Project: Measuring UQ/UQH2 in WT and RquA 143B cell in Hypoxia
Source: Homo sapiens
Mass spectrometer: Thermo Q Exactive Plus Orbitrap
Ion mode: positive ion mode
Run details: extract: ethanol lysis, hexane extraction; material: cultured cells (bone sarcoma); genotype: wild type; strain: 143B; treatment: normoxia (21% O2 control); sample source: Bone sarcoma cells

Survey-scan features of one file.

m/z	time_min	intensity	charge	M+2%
723.051	3.83	5.2e4	-	-
836.527	3.83	5.0e4	-	-
816.519	3.83	6.5e4	-	-
822.542	3.84	6.1e4	-	-
723.044	3.84	6.0e4	-	-
704.776	3.84	6.8e4	-	-
764.542	3.84	1.3e5	-	-
706.208	3.84	5.2e4	-	-
747.016	3.84	4.8e4	-	-
707.334	3.85	4.7e4	-	-
785.566	3.85	1.5e5	-	-
713.499	3.85	8.2e4	-	-
737.543	3.85	9.4e4	-	-
773.556	3.85	8.6e4	-	-
650.473	3.85	1.3e5	-	-
802.600	3.86	6.4e4	-	-
724.036	3.86	5.2e4	-	-
703.974	3.86	4.4e4	-	-
764.525	3.86	1.2e5	-	-
707.284	3.86	6.7e4	-	-
760.021	3.86	4.3e4	-	-
732.982	3.86	4.4e4	-	-
743.536	3.87	8.8e4	-	-
662.479	3.87	7.2e4	-	-
702.421	3.87	6.3e4	-	-
787.527	3.87	5.4e4	-	-
608.469	3.87	1.2e5	-	-
703.830	3.87	2.3e5	1	-
706.795	3.87	1.5e5	-	-
677.491	3.87	5.2e4	-	-
703.247	3.88	7.4e4	-	-
703.779	3.88	1.9e5	-	-
856.579	3.88	4.5e4	-	-
609.464	3.88	4.3e4	-	-
703.319	3.88	2.1e5	-	-
765.542	3.88	6.8e4	-	-
686.443	3.88	4.7e4	-	-
822.542	3.89	6.4e4	-	-
746.027	3.89	4.6e4	-	-
710.559	3.89	8.1e4	-	-
802.584	3.89	6.6e4	-	-
704.835	3.89	9.3e4	-	-
689.558	3.90	1.8e5	-	-
816.508	3.90	5.0e4	-	-
745.026	3.90	4.5e4	-	-
637.563	3.90	4.2e4	-	-
634.477	3.90	1.9e5	-	-
706.209	3.90	5.6e4	-	-
625.518	3.90	4.3e4	-	-
713.498	3.90	6.0e4	-	-
785.579	3.91	1.2e5	-	-
707.797	3.91	6.4e4	-	-
822.568	3.91	6.3e4	-	-
826.592	3.91	5.2e4	-	-
837.527	3.91	1.2e5	-	-
737.561	3.91	6.6e4	-	-
706.868	3.91	4.8e4	-	-
710.552	3.91	8.4e4	-	-
703.903	3.91	8.1e4	-	-
677.498	3.91	6.9e4	-	-
838.525	3.91	5.1e4	-	-
801.560	3.91	6.5e4	-	-
635.484	3.92	7.6e4	-	-
788.618	3.92	7.5e4	-	-
732.043	3.92	5.8e4	-	-
836.515	3.92	1.9e5	-	-
732.902	3.92	8.7e4	-	-
630.547	3.92	6.3e4	-	-
604.533	3.92	4.8e4	-	-
704.776	3.92	7.3e4	-	-
686.443	3.92	5.5e4	-	-
732.770	3.93	2.1e5	-	-
802.588	3.93	7.9e4	-	-
707.283	3.93	7.0e4	-	-
786.610	3.94	1.2e5	-	-
689.479	3.94	1.0e5	-	-
743.547	3.94	7.7e4	-	-
752.698	3.94	4.2e4	-	-
764.527	3.94	1.1e5	-	-
838.521	3.94	4.4e4	-	-
736.571	3.94	2.1e5	-	-
629.553	3.94	9.6e4	-	-
788.633	3.95	8.3e4	-	-
747.531	3.95	4.6e4	-	-
664.527	3.95	1.4e5	-	-
856.590	3.96	4.4e4	-	-
732.337	3.96	2.6e5	1	-
751.563	3.96	2.2e5	-	-
706.281	3.96	1.7e5	-	-
742.535	3.96	1.6e5	-	-
824.578	3.96	5.2e4	-	-
655.560	3.96	4.9e4	-	-
713.505	3.96	4.3e4	-	-
788.615	3.96	6.9e4	-	-
831.698	3.97	4.2e4	-	-
805.567	3.97	1.2e5	-	-
732.203	3.97	9.3e4	-	-
775.548	3.98	5.7e4	-	-
733.828	3.98	1.3e5	-	-
733.285	3.98	1.3e5	-	-
